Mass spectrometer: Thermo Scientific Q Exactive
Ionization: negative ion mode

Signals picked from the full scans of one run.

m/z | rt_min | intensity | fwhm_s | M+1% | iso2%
507.368 | 2.04 | 1.6e4 | 6 | - | -
169.050 | 2.04 | 1.6e4 | 21 | - | -
397.226 | 2.05 | 1.1e5 | 8 | 22 | -
665.354 | 2.05 | 1.8e4 | 7 | - | -
280.166 | 2.05 | 1.6e4 | 8 | - | -
417.210 | 2.05 | 7.1e4 | 8 | 24 | -
393.171 | 2.05 | 4.4e4 | 8 | - | -
183.011 | 2.05 | 3.7e4 | 8 | - | -
373.169 | 2.05 | 3.2e4 | 9 | - | -
277.144 | 2.05 | 2.7e4 | 8 | - | -
637.359 | 2.05 | 2.5e4 | 6 | - | -
224.056 | 2.05 | 2.4e4 | 13 | - | -
259.118 | 2.05 | 2.4e4 | 9 | - | -
469.283 | 2.05 | 1.9e4 | 7 | - | -
212.979 | 2.05 | 1.9e4 | 9 | - | -
623.343 | 2.05 | 1.8e4 | 6 | - | -
555.212 | 2.05 | 1.6e4 | 7 | - | -
328.064 | 2.06 | 1.1e5 | 10 | - | -
135.945 | 2.06 | 4.9e4 | 19 | - | -
407.186 | 2.06 | 4.0e4 | 10 | - | -
354.203 | 2.06 | 3.6e4 | 8 | - | -
527.180 | 2.06 | 3.0e4 | 8 | - | -
607.117 | 2.06 | 1.6e4 | 6 | - | -
153.067 | 2.06 | 1.6e4 | 36 | - | -
249.149 | 2.07 | 9.5e4 | 7 | 15 | -
315.137 | 2.07 | 4.5e4 | 7 | - | -
248.080 | 2.07 | 3.0e4 | 4 | - | -
137.940 | 2.07 | 1.7e4 | 15 | - | -
379.155 | 2.07 | 1.6e4 | 6 | - | -
401.200 | 2.07 | 1.6e4 | 6 | - | -
441.252 | 2.08 | 6.0e4 | 9 | 28 | -
114.936 | 2.08 | 4.1e4 | 8 | - | -
337.184 | 2.08 | 3.3e4 | 8 | - | -
182.009 | 2.08 | 3.1e4 | 10 | - | -
311.348 | 2.08 | 2.3e4 | 4 | - | -
654.304 | 2.08 | 1.9e4 | 8 | - | -
325.376 | 2.08 | 1.9e4 | 4 | - | -
309.153 | 2.09 | 3.9e4 | 7 | - | -
323.168 | 2.10 | 4.8e4 | 8 | - | -
305.044 | 2.10 | 1.6e4 | 14 | - | -
307.158 | 2.10 | 5.4e4 | 7 | - | -
653.300 | 2.10 | 5.0e4 | 8 | - | -
74.024 | 2.10 | 4.6e4 | 5 | - | -
471.117 | 2.10 | 3.8e4 | 10 | - | -
241.144 | 2.10 | 1.8e4 | 19 | - | -
311.339 | 2.10 | 1.6e4 | 2 | - | -
251.095 | 2.11 | 5.2e4 | 7 | - | -
222.107 | 2.11 | 1.9e4 | 43 | - | -
529.303 | 2.11 | 1.9e4 | 6 | - | -
301.071 | 2.12 | 3.3e4 | 10 | - | -
213.963 | 2.12 | 6.1e4 | 10 | - | -
467.063 | 2.12 | 2.5e4 | 6 | - | -
449.133 | 2.13 | 3.2e4 | 6 | - | -
236.096 | 2.13 | 1.9e4 | 7 | - | -
541.081 | 2.13 | 1.8e4 | 6 | - | -
169.061 | 2.13 | 1.5e4 | 35 | - | -
341.179 | 2.15 | 2.0e4 | 7 | - | -
287.105 | 2.15 | 1.9e4 | 5 | - | -
257.139 | 2.15 | 1.7e4 | 10 | - | -
285.134 | 2.15 | 2.6e4 | 18 | - | -
327.164 | 2.15 | 1.7e4 | 6 | - | -
300.033 | 2.15 | 1.7e4 | 6 | - | -
225.045 | 2.17 | 1.9e4 | 47 | - | -
116.907 | 2.17 | 5.3e4 | 7 | - | -
118.904 | 2.17 | 5.2e4 | 6 | - | -
447.133 | 2.17 | 2.7e4 | 6 | - | -
160.897 | 2.17 | 2.5e4 | 7 | - | -
120.901 | 2.17 | 1.9e4 | 6 | - | -
155.035 | 2.18 | 4.1e4 | 9 | - | -
162.894 | 2.19 | 2.3e4 | 7 | - | -
249.153 | 2.19 | 2.1e4 | 4 | - | -
74.024 | 2.20 | 4.1e4 | 4 | - | -
255.087 | 2.20 | 4.0e4 | 6 | 31 | -
249.077 | 2.20 | 3.9e4 | 5 | - | -
555.220 | 2.20 | 2.6e4 | 5 | - | -
393.044 | 2.20 | 2.0e4 | 4 | - | -
371.280 | 2.21 | 3.8e4 | 5 | - | -
483.151 | 2.21 | 2.1e4 | 5 | - | -
519.148 | 2.21 | 1.7e4 | 4 | - | -
169.014 | 2.21 | 1.6e4 | 8 | - | -
241.072 | 2.22 | 6.1e4 | 6 | - | -
195.029 | 2.22 | 3.7e4 | 7 | - | -
195.139 | 2.23 | 3.3e4 | 7 | - | -
120.988 | 2.23 | 2.5e4 | 6 | - | -
239.129 | 2.23 | 9.4e4 | 6 | 16 | -
343.248 | 2.23 | 5.4e4 | 5 | 20 | -
165.055 | 2.23 | 4.1e4 | 8 | - | -
152.986 | 2.23 | 1.7e4 | 9 | - | -
207.012 | 2.24 | 6.7e4 | 6 | - | -
232.924 | 2.24 | 1.6e4 | 15 | - | -
313.274 | 2.24 | 1.6e4 | 4 | - | -
184.991 | 2.25 | 2.3e4 | 7 | - | -
341.269 | 2.25 | 4.8e4 | 5 | 21 | -
269.131 | 2.25 | 3.8e4 | 5 | - | -
493.498 | 2.25 | 1.9e4 | 7 | - | -
199.007 | 2.26 | 4.1e4 | 6 | - | -
273.134 | 2.26 | 3.6e4 | 7 | - | -
185.027 | 2.26 | 2.1e4 | 7 | - | -
313.238 | 2.27 | 8.2e4 | 6 | - | -
451.451 | 2.27 | 3.3e4 | 7 | - | -
327.254 | 2.27 | 1.9e4 | 8 | - | -
285.243 | 2.28 | 2.2e4 | 5 | - | -
467.143 | 2.28 | 1.7e4 | 4 | - | -
137.024 | 2.28 | 8.6e4 | 15 | - | -
399.157 | 2.28 | 2.1e4 | 5 | - | -
423.420 | 2.28 | 2.1e4 | 6 | - | -
409.405 | 2.29 | 6.1e4 | 6 | 30 | -
596.333 | 2.29 | 2.9e4 | 10 | - | -
295.174 | 2.29 | 1.9e4 | 6 | - | -
286.912 | 2.30 | 1.6e4 | 13 | - | -
171.012 | 2.31 | 3.8e4 | 6 | - | -
230.024 | 2.31 | 2.4e4 | 58 | - | -
108.031 | 2.31 | 2.0e4 | 9 | - | -
360.934 | 2.31 | 1.8e4 | 16 | - | -
195.006 | 2.31 | 1.7e4 | 8 | - | -
391.225 | 2.31 | 1.7e4 | 4 | - | -
84.951 | 2.31 | 5.7e4 | 10 | - | -
395.389 | 2.31 | 2.6e4 | 6 | - | -
277.144 | 2.31 | 1.8e4 | 7 | - | -
299.971 | 2.31 | 1.6e4 | 17 | - | -
157.914 | 2.32 | 6.4e4 | 8 | - | -
158.913 | 2.32 | 6.3e4 | 8 | - | -
381.373 | 2.32 | 5.3e4 | 6 | 34 | -
353.342 | 2.32 | 5.0e4 | 6 | - | -
365.342 | 2.32 | 1.9e4 | 7 | - | -
121.072 | 2.34 | 2.3e4 | 7 | - | -
166.983 | 2.35 | 1.7e4 | 21 | - | -
159.914 | 2.36 | 4.4e4 | 8 | - | -
114.936 | 2.36 | 2.5e4 | 2 | - | -
243.196 | 2.36 | 2.1e4 | 6 | - | -
101.981 | 2.36 | 1.8e4 | 3 | - | -
263.045 | 2.36 | 1.8e4 | 5 | - | -
354.085 | 2.36 | 1.6e4 | 5 | - | -
156.914 | 2.36 | 3.6e4 | 8 | - | -
346.044 | 2.36 | 2.7e4 | 3 | - | -
266.078 | 2.36 | 2.1e4 | 35 | - | -
84.009 | 2.36 | 1.8e4 | 7 | - | -
327.087 | 2.36 | 1.7e4 | 4 | - | -
181.134 | 2.36 | 1.6e4 | 43 | - | -
287.083 | 2.36 | 1.6e4 | 4 | - | -
123.008 | 2.36 | 1.6e4 | 5 | - | -
124.984 | 2.37 | 1.1e5 | 5 | - | -
160.914 | 2.37 | 9.6e4 | 11 | - | -
154.915 | 2.37 | 6.3e4 | 8 | - | -
337.311 | 2.37 | 6.3e4 | 4 | - | -
320.047 | 2.37 | 5.4e4 | 7 | - | -
390.176 | 2.37 | 3.4e4 | 5 | - | -
425.363 | 2.37 | 3.3e4 | 6 | - | -
136.026 | 2.37 | 2.9e4 | 6 | - | -
304.085 | 2.37 | 2.7e4 | 2 | - | -
231.943 | 2.37 | 2.4e4 | 4 | - | -
237.950 | 2.37 | 2.3e4 | 8 | - | -
340.925 | 2.37 | 2.2e4 | 12 | - | -
155.107 | 2.37 | 2.2e4 | 34 | - | -
227.165 | 2.37 | 2.2e4 | 5 | - | -
439.378 | 2.37 | 2.1e4 | 4 | - | -
180.066 | 2.37 | 2.0e4 | 37 | - | -
201.076 | 2.37 | 2.0e4 | 10 | - | -
298.941 | 2.37 | 1.9e4 | 4 | - | -
118.992 | 2.37 | 1.8e4 | 48 | - | -
195.953 | 2.37 | 1.7e4 | 4 | - | -
398.123 | 2.37 | 1.6e4 | 2 | - | -
309.279 | 2.37 | 8.1e4 | 4 | 18 | -
183.037 | 2.37 | 5.6e4 | 4 | - | -
332.135 | 2.37 | 3.4e4 | 3 | - | -
141.067 | 2.37 | 3.3e4 | 3 | - | -
127.076 | 2.37 | 2.8e4 | 37 | - | -
172.142 | 2.37 | 2.8e4 | 7 | - | -
225.149 | 2.37 | 2.6e4 | 26 | - | -
181.025 | 2.37 | 2.1e4 | 14 | - | -
313.931 | 2.38 | 6.9e4 | 8 | - | -
397.331 | 2.38 | 5.8e4 | 4 | - | -
383.189 | 2.38 | 5.0e4 | 5 | - | -
391.288 | 2.38 | 4.6e4 | 19 | - | -
162.916 | 2.38 | 4.6e4 | 9 | - | -
357.174 | 2.38 | 4.4e4 | 5 | - | -
161.035 | 2.38 | 4.1e4 | 8 | - | -
191.074 | 2.38 | 4.1e4 | 6 | - | -
167.071 | 2.38 | 4.0e4 | 4 | - | -
383.156 | 2.38 | 3.9e4 | 2 | - | -
381.337 | 2.38 | 3.6e4 | 6 | - | -
411.347 | 2.38 | 3.5e4 | 2 | - | -
179.071 | 2.38 | 3.5e4 | 4 | - | -
330.272 | 2.38 | 3.3e4 | 2 | - | -
155.071 | 2.38 | 2.9e4 | 8 | - | -
200.173 | 2.38 | 2.8e4 | 2 | - | -
99.020 | 2.38 | 2.4e4 | 36 | - | -
271.191 | 2.38 | 2.4e4 | 2 | - | -
357.937 | 2.38 | 7.8e4 | 11 | - | -
291.040 | 2.38 | 4.3e4 | 5 | - | -
115.003 | 2.38 | 3.3e4 | 16 | - | -
149.060 | 2.38 | 3.1e4 | 40 | - | -
190.050 | 2.38 | 3.1e4 | 2 | - | -
112.971 | 2.38 | 3.1e4 | 4 | - | -
70.942 | 2.38 | 3.1e4 | 2 | - | -
260.034 | 2.38 | 2.1e4 | 5 | - | -
194.057 | 2.39 | 9.3e4 | 35 | - | -
365.267 | 2.39 | 5.3e4 | 4 | - | -
298.283 | 2.39 | 3.9e4 | 3 | - | -
117.928 | 2.39 | 3.7e4 | 16 | - | -
307.264 | 2.39 | 3.1e4 | 3 | - | -
158.082 | 2.39 | 2.4e4 | 1 | - | -
421.271 | 2.39 | 1.1e5 | 6 | - | -
236.953 | 2.39 | 9.0e4 | 21 | - | -
421.298 | 2.39 | 7.3e4 | 4 | - | -
565.518 | 2.39 | 5.7e4 | 3 | - | -
90.009 | 2.39 | 5.0e4 | 18 | - | -
72.009 | 2.39 | 4.9e4 | 36 | - | -
319.241 | 2.39 | 4.2e4 | 3 | - | -
229.181 | 2.39 | 3.9e4 | 4 | - | -
445.354 | 2.39 | 3.7e4 | 3 | - | -
219.008 | 2.39 | 3.7e4 | 4 | - | -
259.117 | 2.39 | 3.0e4 | 4 | - | -
295.263 | 2.40 | 6.1e4 | 4 | - | -
381.973 | 2.40 | 5.5e4 | 9 | - | -
158.939 | 2.40 | 3.3e4 | 3 | - | -
255.124 | 2.40 | 2.8e4 | 3 | - | -
105.045 | 2.40 | 7.0e4 | 16 | - | -
383.316 | 2.40 | 5.3e4 | 5 | - | -
156.963 | 2.40 | 4.8e4 | 7 | - | -
621.098 | 2.40 | 4.2e4 | 3 | - | -
210.051 | 2.40 | 4.0e4 | 2 | - | -
489.324 | 2.40 | 2.7e4 | 4 | - | -
151.051 | 2.40 | 2.4e4 | 39 | - | -
224.067 | 2.40 | 2.1e4 | 45 | - | -
329.270 | 2.41 | 1.3e5 | 5 | - | -
355.125 | 2.41 | 9.3e4 | 4 | - | -
272.882 | 2.41 | 9.2e4 | 8 | - | -
532.110 | 2.41 | 8.9e4 | 5 | - | -
93.034 | 2.41 | 7.1e4 | 29 | - | -
355.158 | 2.41 | 6.6e4 | 3 | - | -
339.289 | 2.41 | 6.5e4 | 4 | - | -
403.288 | 2.41 | 5.5e4 | 1 | - | -
353.306 | 2.41 | 4.7e4 | 5 | - | -
338.931 | 2.41 | 4.4e4 | 4 | - | -
101.981 | 2.41 | 2.2e4 | 3 | - | -
179.034 | 2.41 | 2.1e4 | 5 | - | -
87.020 | 2.41 | 2.0e4 | 4 | - | -
215.164 | 2.41 | 1.9e4 | 3 | - | -
164.986 | 2.41 | 1.7e4 | 4 | - | -
135.045 | 2.41 | 1.1e5 | 56 | - | -
254.221 | 2.41 | 1.0e5 | 4 | - | -
85.029 | 2.41 | 8.7e4 | 44 | - | -
277.217 | 2.41 | 7.8e4 | 5 | - | -
197.154 | 2.41 | 7.0e4 | 13 | - | -
336.898 | 2.41 | 6.8e4 | 20 | 100 | -
199.133 | 2.41 | 6.7e4 | 5 | - | -
369.300 | 2.41 | 6.5e4 | 5 | - | -
537.488 | 2.41 | 6.2e4 | 3 | - | -
295.085 | 2.41 | 5.8e4 | 14 | - | -
307.133 | 2.41 | 5.6e4 | 5 | - | -
667.278 | 2.41 | 5.6e4 | 3 | - | -
162.939 | 2.41 | 5.5e4 | 2 | - | -
195.905 | 2.41 | 5.2e4 | 14 | - | -
189.030 | 2.41 | 5.0e4 | 61 | - | -
260.034 | 2.41 | 2.2e4 | 12 | - | -
136.999 | 2.41 | 2.1e4 | 5 | - | -
215.056 | 2.41 | 1.9e4 | 2 | - | -
87.045 | 2.42 | 1.2e5 | 19 | - | -
309.170 | 2.42 | 9.7e4 | 5 | - | -
239.201 | 2.42 | 9.6e4 | 11 | - | -
191.107 | 2.42 | 8.9e4 | 21 | - | -
151.040 | 2.42 | 8.3e4 | 56 | - | -
169.087 | 2.42 | 7.0e4 | 55 | - | -
417.322 | 2.42 | 6.5e4 | 4 | - | -
417.904 | 2.42 | 6.1e4 | 5 | - | -
393.267 | 2.42 | 5.8e4 | 5 | - | -
427.305 | 2.42 | 5.7e4 | 2 | - | -
118.041 | 2.42 | 5.4e4 | 17 | - | -
118.918 | 2.42 | 4.4e4 | 20 | - | -
461.293 | 2.42 | 2.3e4 | 4 | - | -
82.041 | 2.42 | 2.0e4 | 3 | - | -
122.024 | 2.43 | 5.2e4 | 2 | - | -
145.040 | 2.43 | 4.7e4 | 21 | - | -
249.150 | 2.43 | 1.2e5 | 4 | - | -
118.004 | 2.43 | 6.5e4 | 18 | - | -
166.050 | 2.43 | 5.9e4 | 10 | - | -
213.077 | 2.43 | 4.9e4 | 11 | - | -
161.913 | 2.43 | 4.9e4 | 12 | - | -
277.181 | 2.43 | 4.8e4 | 3 | - | -
173.081 | 2.43 | 4.2e4 | 7 | - | -
257.212 | 2.43 | 3.9e4 | 4 | - | -
127.015 | 2.43 | 3.3e4 | 3 | - | -
327.253 | 2.43 | 3.2e4 | 3 | - | -
87.003 | 2.43 | 2.2e4 | 15 | - | -
150.019 | 2.43 | 1.8e4 | 4 | - | -
303.996 | 2.44 | 7.0e4 | 7 | - | -
177.059 | 2.44 | 6.6e4 | 6 | - | -
341.269 | 2.44 | 6.5e4 | 6 | - | -
156.066 | 2.44 | 5.9e4 | 4 | - | -
325.274 | 2.44 | 5.1e4 | 5 | - | -
257.052 | 2.44 | 3.7e4 | 9 | - | -
107.025 | 2.44 | 3.5e4 | 8 | - | -
126.056 | 2.44 | 1.8e4 | 5 | - | -
149.009 | 2.44 | 1.2e5 | 2 | - | -
185.118 | 2.44 | 6.1e4 | 7 | - | -
201.149 | 2.44 | 5.9e4 | 2 | - | -
151.051 | 2.44 | 3.6e4 | 1 | - | -
115.006 | 2.44 | 3.2e4 | 5 | - | -
194.093 | 2.44 | 3.2e4 | 5 | - | -
157.087 | 2.45 | 1.1e5 | 8 | - | -
375.256 | 2.45 | 5.2e4 | 4 | - | -
144.066 | 2.45 | 3.2e4 | 15 | - | -
201.113 | 2.45 | 2.9e4 | 4 | - | -
137.966 | 2.45 | 2.9e4 | 2 | - | -
121.071 | 2.45 | 2.9e4 | 23 | - | -
111.045 | 2.45 | 1.6e4 | 24 | - | -
149.024 | 2.45 | 1.1e5 | 6 | - | -
187.107 | 2.45 | 1.1e5 | 92 | - | -
105.989 | 2.45 | 5.3e4 | 16 | - | -
145.050 | 2.45 | 4.8e4 | 5 | - | -
125.097 | 2.45 | 4.3e4 | 6 | - | -
172.106 | 2.45 | 4.2e4 | 5 | - | -
188.101 | 2.45 | 3.2e4 | 2 | - | -
317.259 | 2.45 | 3.1e4 | 2 | - | -
168.066 | 2.45 | 3.0e4 | 2 | - | -
85.999 | 2.46 | 6.7e4 | 17 | - | -
150.001 | 2.46 | 5.7e4 | 17 | - | -
449.150 | 2.46 | 5.6e4 | 4 | - | -
121.004 | 2.46 | 5.1e4 | 29 | - | -
451.150 | 2.46 | 5.1e4 | 6 | - | -
572.260 | 2.46 | 4.8e4 | 4 | - | -
499.363 | 2.46 | 4.2e4 | 3 | - | -
291.040 | 2.46 | 3.8e4 | 11 | - | -
144.020 | 2.46 | 3.6e4 | 15 | - | -
483.441 | 2.46 | 3.5e4 | 3 | - | -
365.175 | 2.46 | 3.5e4 | 4 | - | -
155.082 | 2.46 | 3.1e4 | 20 | - | -
275.201 | 2.46 | 2.9e4 | 4 | - | -
483.114 | 2.46 | 2.8e4 | 3 | - | -
139.014 | 2.46 | 2.6e4 | 2 | - | -
136.026 | 2.46 | 2.5e4 | 7 | - | -
113.061 | 2.46 | 2.3e4 | 8 | - | -
235.120 | 2.46 | 1.6e4 | 2 | - | -
313.238 | 2.47 | 1.2e5 | 5 | - | -
329.152 | 2.47 | 9.0e4 | 4 | 22 | 39
220.146 | 2.47 | 8.5e4 | 5 | - | -
161.108 | 2.47 | 5.5e4 | 15 | - | -
187.133 | 2.47 | 5.2e4 | 6 | - | -
93.009 | 2.47 | 5.2e4 | 13 | - | -
135.894 | 2.47 | 4.8e4 | 4 | - | -
114.936 | 2.47 | 2.6e4 | 2 | - | -
214.135 | 2.47 | 2.3e4 | 3 | - | -
225.186 | 2.47 | 6.9e4 | 5 | - | -
287.222 | 2.47 | 5.7e4 | 8 | - | -
346.044 | 2.47 | 2.7e4 | 3 | - | -
207.139 | 2.47 | 2.5e4 | 6 | - | -
197.081 | 2.47 | 2.3e4 | 1 | - | -
237.950 | 2.47 | 1.7e4 | 3 | - | -
181.034 | 2.48 | 3.1e4 | 10 | - | -
120.987 | 2.48 | 3.0e4 | 17 | - | -
215.056 | 2.48 | 2.5e4 | 10 | - | -
136.891 | 2.48 | 8.1e4 | 29 | - | -
969.221 | 2.48 | 4.2e4 | 7 | 83 | -
395.258 | 2.48 | 3.6e4 | 5 | - | -
338.930 | 2.48 | 2.9e4 | 9 | - | -
136.015 | 2.48 | 2.6e4 | 9 | - | -
126.859 | 2.48 | 2.6e4 | 11 | - | -
215.128 | 2.48 | 2.3e4 | 9 | - | -
321.051 | 2.48 | 2.2e4 | 9 | - | -
99.020 | 2.48 | 2.1e4 | 6 | - | -
271.191 | 2.48 | 1.8e4 | 4 | - | -
316.035 | 2.48 | 1.8e4 | 3 | - | -
894.202 | 2.49 | 4.9e4 | 8 | - | -
916.599 | 2.49 | 4.6e4 | 9 | - | -
968.220 | 2.49 | 4.2e4 | 7 | - | -
165.055 | 2.49 | 2.4e4 | 5 | - | -
133.077 | 2.49 | 2.2e4 | 14 | - | -
378.153 | 2.49 | 2.0e4 | 2 | - | -
239.129 | 2.49 | 5.8e4 | 8 | - | -
141.923 | 2.49 | 2.9e4 | 12 | - | -
127.015 | 2.49 | 2.5e4 | 3 | - | -
225.045 | 2.49 | 2.2e4 | 3 | - | -
150.056 | 2.49 | 2.1e4 | 44 | - | -
124.040 | 2.49 | 1.9e4 | 3 | - | -
121.072 | 2.50 | 2.7e4 | 12 | - | -
305.248 | 2.50 | 2.1e4 | 2 | - | -
225.149 | 2.50 | 1.9e4 | 3 | - | -
257.103 | 2.50 | 1.7e4 | 2 | - | -
221.082 | 2.50 | 3.8e4 | 4 | - | -
120.045 | 2.50 | 2.9e4 | 6 | - | -
112.040 | 2.50 | 2.7e4 | 12 | - | -
268.129 | 2.50 | 2.4e4 | 2 | - | -
142.020 | 2.50 | 2.0e4 | 5 | - | -
197.056 | 2.50 | 1.8e4 | 4 | - | -
147.092 | 2.50 | 1.7e4 | 4 | - | -
183.066 | 2.50 | 1.6e4 | 2 | - | -
112.988 | 2.51 | 6.5e4 | 15 | - | -
195.139 | 2.51 | 3.3e4 | 8 | - | -
196.842 | 2.51 | 2.6e4 | 16 | - | -
237.080 | 2.51 | 2.2e4 | 3 | - | -
116.035 | 2.51 | 1.9e4 | 9 | - | -
293.212 | 2.52 | 6.9e4 | 6 | - | -
378.166 | 2.52 | 4.2e4 | 6 | - | -
135.012 | 2.52 | 3.5e4 | 9 | - | -
209.097 | 2.52 | 2.7e4 | 4 | - | -
211.170 | 2.52 | 2.6e4 | 6 | - | -
387.177 | 2.52 | 2.5e4 | 3 | - | -
276.977 | 2.52 | 2.1e4 | 5 | - | -
114.935 | 2.52 | 1.6e4 | 3 | - | -
